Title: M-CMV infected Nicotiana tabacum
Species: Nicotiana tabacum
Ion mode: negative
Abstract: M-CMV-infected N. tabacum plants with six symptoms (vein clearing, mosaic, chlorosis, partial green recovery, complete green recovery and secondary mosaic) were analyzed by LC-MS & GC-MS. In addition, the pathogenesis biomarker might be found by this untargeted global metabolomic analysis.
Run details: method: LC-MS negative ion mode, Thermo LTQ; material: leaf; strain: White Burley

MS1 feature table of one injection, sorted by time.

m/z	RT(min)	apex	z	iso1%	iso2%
222.2	0.25	5.3e2	-	-	-
88.4	0.30	2.3e3	-	-	-
222.2	0.41	5.5e2	-	-	-
638.2	0.56	1.4e3	1	27	-
405.1	0.56	1.2e3	-	-	-
427.1	0.56	9.8e2	1	15	-
382.6	0.56	8.7e2	-	-	-
409.1	0.57	1.5e3	-	-	-
349.1	0.57	7.4e2	-	-	-
311.1	0.57	5.5e2	-	-	-
203.0	0.59	3.0e3	-	-	-
718.0	0.59	9.8e2	-	-	-
412.7	0.59	8.6e2	-	-	-
620.3	0.59	7.0e2	-	-	-
357.0	0.59	3.2e3	-	-	-
351.1	0.62	3.8e3	-	-	-
350.2	0.62	2.5e3	-	-	-
142.0	0.62	2.1e3	-	-	-
291.0	0.62	4.2e3	-	-	-
207.0	0.62	4.0e3	-	-	-
303.0	0.62	4.0e3	-	-	-
309.0	0.62	3.9e3	-	-	-
414.9	0.62	3.8e3	-	-	-
321.0	0.62	3.6e3	-	-	-
546.9	0.62	3.6e3	-	-	-
353.0	0.62	3.4e3	-	-	-
461.9	0.62	3.4e3	-	-	-
398.0	0.62	3.4e3	-	-	-
304.1	0.62	3.3e3	-	-	-
271.0	0.62	3.2e3	-	-	-
154.9	0.62	3.2e3	-	-	-
346.1	0.62	3.2e3	-	-	-
409.1	0.62	3.1e3	-	-	-
248.1	0.62	3.1e3	-	-	-
153.0	0.62	2.9e3	-	-	-
734.4	0.62	2.8e3	-	-	-
288.2	0.62	2.7e3	-	-	-
451.0	0.62	2.4e3	-	-	-
258.1	0.62	2.2e3	-	-	-
424.0	0.62	1.9e3	-	-	-
570.8	0.63	4.1e3	-	-	-
312.9	0.63	4.0e3	-	-	-
508.9	0.63	3.8e3	-	-	-
334.9	0.63	3.8e3	-	-	-
360.1	0.63	3.8e3	-	-	-
542.8	0.63	3.7e3	-	-	-
589.9	0.63	3.6e3	-	-	-
537.9	0.63	3.6e3	-	-	-
514.8	0.63	3.6e3	-	-	-
309.8	0.63	3.6e3	-	-	-
420.9	0.63	3.6e3	-	-	-
616.8	0.63	3.5e3	-	-	-
199.0	0.63	3.5e3	-	-	-
754.7	0.63	3.4e3	1	60	-
522.0	0.63	3.4e3	-	-	-
484.9	0.63	3.4e3	-	-	-
548.9	0.63	3.4e3	-	-	-
487.9	0.63	3.3e3	-	-	-
425.0	0.63	3.3e3	-	-	-
271.8	0.63	3.2e3	-	-	-
296.9	0.63	3.2e3	-	-	-
396.0	0.63	3.2e3	-	-	-
422.9	0.63	3.2e3	-	-	-
481.9	0.63	3.2e3	-	-	-
272.9	0.63	3.1e3	-	-	-
609.0	0.63	3.1e3	-	-	-
544.8	0.63	3.1e3	-	-	-
513.8	0.63	3.1e3	-	-	-
512.8	0.63	3.1e3	-	-	-
241.0	0.63	3.1e3	-	-	-
536.0	0.63	3.1e3	-	-	-
405.0	0.63	3.0e3	-	-	-
693.8	0.63	3.0e3	-	-	-
384.9	0.63	3.0e3	-	-	-
700.8	0.63	3.0e3	-	-	-
488.9	0.63	2.9e3	-	-	-
779.2	0.63	2.9e3	-	-	-
472.9	0.63	2.9e3	-	-	-
391.0	0.63	2.9e3	-	-	-
358.1	0.63	2.9e3	-	-	-
523.9	0.63	2.9e3	-	-	-
507.9	0.63	2.9e3	-	-	-
504.9	0.63	2.9e3	-	-	-
456.0	0.63	2.9e3	-	-	-
486.9	0.63	2.8e3	-	-	-
205.1	0.63	2.8e3	-	-	-
459.0	0.63	2.8e3	-	-	-
389.0	0.63	2.8e3	-	-	-
499.8	0.63	2.8e3	-	-	-
406.0	0.63	2.8e3	-	-	-
575.9	0.63	2.8e3	-	-	-
649.9	0.63	2.8e3	-	-	-
482.8	0.63	2.7e3	-	-	-
581.0	0.63	2.7e3	-	-	-
340.9	0.63	2.7e3	-	-	-
494.0	0.63	2.7e3	-	-	-
392.9	0.63	2.7e3	-	-	-
682.9	0.63	2.6e3	-	-	-
415.9	0.63	2.6e3	-	-	-
658.1	0.63	2.6e3	-	-	-
483.8	0.63	2.5e3	-	-	-
653.0	0.63	2.5e3	-	-	-
558.8	0.63	2.5e3	-	-	-
560.0	0.63	2.5e3	-	-	-
556.8	0.63	2.4e3	-	-	-
281.0	0.63	2.4e3	-	-	-
626.8	0.63	2.4e3	-	-	-
443.0	0.63	2.3e3	-	-	-
561.0	0.63	2.3e3	-	-	-
471.0	0.63	2.3e3	-	-	-
460.9	0.63	2.3e3	-	-	-
761.6	0.63	2.2e3	-	-	-
294.8	0.63	2.2e3	-	-	-
857.8	0.63	2.2e3	-	-	-
498.9	0.63	2.2e3	-	-	-
334.2	0.63	2.2e3	-	-	-
419.9	0.63	2.1e3	-	-	-
625.8	0.63	2.1e3	-	-	-
435.9	0.63	2.1e3	-	-	-
586.8	0.63	2.0e3	-	-	-
421.9	0.63	2.0e3	-	-	-
472.0	0.63	2.0e3	-	-	-
773.8	0.63	2.0e3	-	-	-
563.9	0.63	1.9e3	-	-	-
292.1	0.64	4.0e3	-	-	-
439.8	0.64	3.4e3	-	-	-
413.9	0.64	3.3e3	-	-	-
642.8	0.64	3.2e3	-	-	-
522.9	0.64	3.2e3	-	-	-
578.9	0.64	2.9e3	-	-	-
738.6	0.64	2.8e3	-	-	-
759.8	0.64	2.7e3	-	-	-
752.2	0.64	2.6e3	-	-	-
691.7	0.64	2.5e3	-	-	-
742.6	0.64	2.5e3	-	-	-
576.8	0.64	2.5e3	-	-	-
675.7	0.64	2.4e3	-	-	-
848.8	0.64	2.3e3	-	-	-
240.0	0.64	2.2e3	-	-	-
319.0	0.64	2.2e3	-	-	-
574.8	0.64	2.1e3	-	-	-
904.8	0.64	2.1e3	-	-	-
737.7	0.64	2.0e3	-	-	-
748.8	0.64	2.0e3	-	-	-
793.8	0.64	2.0e3	-	-	-
711.7	0.64	1.9e3	-	-	-
526.9	0.64	1.7e3	-	-	-
130.1	0.65	4.2e3	-	-	-
474.9	0.65	4.1e3	-	-	-
602.9	0.65	3.9e3	-	-	-
538.7	0.65	3.7e3	-	-	-
677.8	0.65	3.7e3	1	69	-
706.7	0.65	3.6e3	-	-	-
440.9	0.65	3.4e3	-	-	-
540.8	0.65	3.4e3	-	-	-
339.9	0.65	3.4e3	-	-	-
539.7	0.65	3.2e3	-	-	-
640.8	0.65	3.1e3	-	-	-
703.7	0.65	3.0e3	-	-	-
726.7	0.65	3.0e3	1	59	-
780.7	0.65	2.9e3	-	-	-
476.0	0.65	2.7e3	-	-	-
717.6	0.65	2.6e3	-	-	-
723.1	0.65	2.5e3	-	-	-
860.7	0.65	2.5e3	-	-	-
320.0	0.65	2.5e3	-	-	-
804.7	0.65	2.4e3	-	-	-
835.5	0.65	2.4e3	-	-	-
819.7	0.65	2.3e3	-	-	-
764.7	0.65	2.2e3	-	-	-
941.6	0.65	2.1e3	-	-	-
838.5	0.65	2.1e3	1	76	-
916.8	0.65	2.0e3	-	-	-
757.4	0.65	1.9e3	-	-	-
841.6	0.65	1.9e3	-	-	-
843.9	0.65	1.9e3	-	-	-
720.7	0.65	1.8e3	-	-	-
847.8	0.65	1.8e3	-	-	-
500.6	0.65	4.2e3	-	-	-
568.7	0.65	3.7e3	-	-	-
301.0	0.65	3.5e3	-	-	-
401.9	0.65	3.5e3	-	-	-
701.9	0.65	3.3e3	1	46	-
601.8	0.65	3.2e3	-	-	-
767.8	0.65	3.1e3	-	-	-
688.9	0.65	3.1e3	1	71	-
770.7	0.65	3.0e3	-	-	-
740.8	0.65	2.8e3	-	-	-
823.8	0.65	2.5e3	-	-	-
851.8	0.65	2.5e3	-	-	-
972.4	0.65	2.4e3	-	-	-
650.7	0.65	2.2e3	-	-	-
673.8	0.65	2.1e3	-	-	-
763.7	0.65	1.5e3	-	-	-
448.0	0.66	4.0e3	-	-	-
218.1	0.66	3.8e3	-	-	-
347.0	0.66	3.5e3	-	-	-
383.9	0.66	3.2e3	-	-	-
485.9	0.66	3.1e3	-	-	-
771.8	0.66	2.6e3	-	-	-
